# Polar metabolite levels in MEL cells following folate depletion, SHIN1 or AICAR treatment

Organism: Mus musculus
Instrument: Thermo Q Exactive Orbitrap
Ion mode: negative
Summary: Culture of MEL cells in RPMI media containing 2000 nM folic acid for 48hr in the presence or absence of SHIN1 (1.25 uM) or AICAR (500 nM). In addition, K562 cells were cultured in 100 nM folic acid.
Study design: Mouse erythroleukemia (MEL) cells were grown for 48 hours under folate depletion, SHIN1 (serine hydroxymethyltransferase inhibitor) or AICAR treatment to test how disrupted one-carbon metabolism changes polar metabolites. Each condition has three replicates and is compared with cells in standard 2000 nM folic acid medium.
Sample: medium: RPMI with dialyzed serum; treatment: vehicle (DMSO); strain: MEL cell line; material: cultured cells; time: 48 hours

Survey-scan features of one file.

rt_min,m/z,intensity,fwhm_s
11.85,86.024,1.2e5,16
11.85,333.057,1.1e5,21
11.85,426.022,8.5e4,28
11.85,233.030,6.6e4,21
11.85,235.026,6.0e4,9
11.88,162.004,4.9e5,14
11.88,306.015,2.2e5,14
11.88,434.038,2.1e5,16
11.88,293.955,1.6e5,9
11.88,363.020,1.1e5,21
11.88,380.543,9.9e4,16
11.88,371.933,8.6e4,11
11.88,251.004,7.5e4,21
11.88,186.965,6.6e4,14
11.88,88.983,6.5e4,16
11.88,340.981,6.5e4,11
11.92,128.968,5.4e5,14
11.92,110.970,5.3e5,14
11.92,376.894,4.8e5,11
11.92,132.995,4.4e5,11
11.92,236.041,4.0e5,28
11.92,200.965,4.0e5,16
11.92,221.938,4.0e5,11
11.92,588.075,4.0e5,16
11.92,290.946,3.6e5,16
11.92,299.916,3.1e5,11
11.92,232.014,3.0e5,14
11.92,334.022,2.8e5,14
11.92,204.979,2.6e5,11
11.92,300.913,2.6e5,9
11.92,301.020,2.2e5,21
11.92,462.082,2.1e5,21
11.92,211.971,2.0e5,16
11.92,226.932,1.9e5,9
11.92,202.941,1.9e5,11
11.92,144.945,1.9e5,14
11.92,138.987,1.8e5,16
11.92,200.952,1.5e5,9
11.92,277.000,1.4e5,14
11.92,293.533,1.3e5,11
11.92,309.069,1.3e5,9
11.92,338.966,1.2e5,18
11.92,131.998,1.0e5,11
11.92,282.956,9.0e4,14
11.92,192.961,8.6e4,16
11.92,114.984,8.5e4,14
11.92,322.971,8.1e4,18
11.92,333.026,6.5e4,11
11.92,152.534,6.5e4,9
11.92,305.050,6.2e4,11
11.96,306.066,7.5e5,11
11.96,633.129,6.2e5,14
11.96,269.942,4.6e5,16
11.96,308.574,2.0e5,14
11.96,323.966,1.9e5,9
11.96,452.082,1.7e5,14
11.96,271.938,1.7e5,16
11.96,289.996,1.6e5,9
11.96,272.935,1.3e5,16
11.96,616.150,1.2e5,11
11.96,230.537,1.1e5,18
11.96,201.051,9.5e4,14
11.96,639.137,8.8e4,14
11.96,238.950,8.5e4,11
11.96,272.088,8.4e4,21
11.96,359.073,7.8e4,12
11.96,102.056,7.3e4,9
11.96,150.951,6.9e4,9
11.96,266.981,6.8e4,11
11.96,338.004,6.6e4,32
11.96,312.942,6.6e4,11
11.96,129.038,6.5e4,76
11.96,88.993,6.4e4,14
11.96,213.015,6.1e4,11
12.00,287.953,7.2e5,18
12.00,366.927,5.5e5,18
12.00,348.916,4.3e5,16
12.00,289.948,3.0e5,18
12.00,269.014,2.3e5,23
12.00,454.074,1.6e5,18
12.00,365.930,1.4e5,18
12.00,314.946,1.2e5,18
12.00,347.920,1.0e5,16
12.00,315.046,9.1e4,21
12.00,392.923,7.6e4,14
12.00,304.060,7.4e4,14
12.00,333.046,7.1e4,18
12.04,261.072,1.9e5,14
12.04,306.076,1.6e5,18
12.04,709.114,1.5e5,9
12.04,88.991,1.3e5,11
12.04,275.017,1.0e5,14
12.04,229.046,8.8e4,14
12.04,203.019,8.2e4,14
12.04,331.030,6.1e4,16
12.07,247.057,2.3e5,14
12.07,217.035,2.1e5,18
12.07,376.052,1.3e5,25
12.07,160.025,1.2e5,30
12.07,128.983,1.1e5,62
